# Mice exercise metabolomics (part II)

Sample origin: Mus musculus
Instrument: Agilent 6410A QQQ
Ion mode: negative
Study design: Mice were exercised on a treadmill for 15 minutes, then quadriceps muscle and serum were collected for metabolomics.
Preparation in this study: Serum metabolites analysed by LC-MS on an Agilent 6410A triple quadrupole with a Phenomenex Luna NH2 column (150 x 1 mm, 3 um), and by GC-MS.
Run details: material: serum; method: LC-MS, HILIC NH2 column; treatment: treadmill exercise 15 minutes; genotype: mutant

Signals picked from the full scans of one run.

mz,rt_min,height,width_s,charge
412.343,2.01,4.3e3,12,-
337.331,2.03,2.3e4,7,1
255.234,2.03,1.6e4,11,1
880.578,2.03,4.9e3,11,1
646.617,2.04,5.3e3,14,1
417.322,2.13,4.9e3,17,-
818.562,2.34,5.2e3,12,-
792.542,2.39,4.0e3,12,-
844.559,2.39,4.0e3,16,1
996.012,2.43,1.2e4,24,1
955.973,2.44,5.6e4,17,1
966.999,2.44,3.9e3,22,1
235.181,2.46,8.8e3,6,-
864.578,2.51,1.7e5,5,1
816.567,2.51,3.7e4,4,-
554.346,2.51,3.1e4,4,1
819.593,2.51,3.0e4,5,1
892.607,2.51,2.2e4,5,1
626.347,2.51,1.5e4,4,1
804.562,2.51,1.5e4,8,1
530.302,2.51,1.3e4,5,1
890.590,2.51,1.1e4,5,1
121.040,2.51,1.0e4,23,1
556.326,2.51,1.0e4,5,1
850.574,2.51,9.4e3,4,1
848.595,2.51,9.0e3,4,1
846.629,2.51,8.9e3,4,1
582.376,2.51,8.7e3,6,1
602.313,2.51,7.9e3,5,1
862.562,2.51,6.0e3,3,1
580.357,2.51,6.0e3,4,1
826.676,2.51,5.3e3,3,1
888.580,2.51,5.2e3,5,1
870.599,2.51,5.1e3,3,-
780.559,2.51,4.9e3,3,-
578.338,2.51,4.8e3,4,1
794.558,2.53,2.1e4,10,1
802.567,2.53,6.9e3,9,1
871.682,2.53,5.7e3,5,1
862.647,2.53,4.0e3,6,1
838.540,2.54,2.2e4,7,1
834.517,2.54,5.9e3,5,1
814.543,2.54,4.7e3,9,-
836.526,2.56,3.2e4,6,1
812.526,2.56,7.2e3,6,1
810.509,2.56,7.0e3,5,1
790.542,2.58,1.1e6,7,1
746.515,2.58,5.7e5,7,1
762.511,2.58,4.5e5,6,1
774.546,2.58,3.0e5,7,1
788.525,2.58,2.3e5,6,1
772.530,2.58,2.0e5,6,1
766.540,2.58,1.1e5,7,1
786.510,2.58,1.0e5,6,1
760.521,2.58,3.0e4,7,1
770.517,2.58,2.7e4,6,1
327.233,2.58,6.9e3,8,1
784.497,2.58,4.5e3,5,1
722.514,2.59,3.9e4,6,1
738.509,2.59,2.6e4,6,1
726.545,2.59,2.0e4,7,1
740.522,2.59,1.1e4,7,1
698.513,2.59,5.0e3,8,1
720.501,2.59,4.4e3,6,1
736.513,2.59,4.4e3,7,-
742.540,2.61,2.5e4,8,1
700.529,2.61,1.6e4,7,1
728.558,2.61,1.1e4,9,1
714.510,2.61,1.1e4,6,1
716.523,2.61,1.0e4,7,1
737.591,2.83,8.0e3,10,1
866.534,2.83,5.1e3,5,1
825.603,2.84,8.9e3,7,1
841.537,2.84,4.2e3,13,-
842.542,2.84,4.1e3,19,1
819.525,2.88,9.7e3,6,1
193.071,2.88,7.2e3,36,-
817.517,2.88,5.9e3,7,-
464.315,2.91,6.2e3,8,1
771.519,2.93,8.7e3,18,-
253.093,2.93,6.5e3,36,1
462.300,2.96,6.8e3,8,1
480.310,2.98,2.8e4,9,1
473.284,2.98,6.5e3,7,1
821.537,2.98,6.3e3,13,1
891.639,2.98,4.0e3,12,1
524.279,2.99,6.2e4,8,1
890.637,2.99,7.5e3,10,1
436.285,3.01,1.2e4,9,1
888.624,3.01,1.0e4,9,1
478.295,3.01,7.9e3,9,1
500.279,3.01,7.5e3,9,1
793.521,3.03,4.1e3,6,-
421.228,3.04,1.0e5,8,1
465.307,3.04,5.2e3,7,1
452.279,3.06,1.1e4,9,1
321.212,3.06,5.6e3,9,-
476.279,3.06,3.9e3,9,1
773.535,3.08,2.4e4,11,-
769.507,3.08,4.3e3,17,-
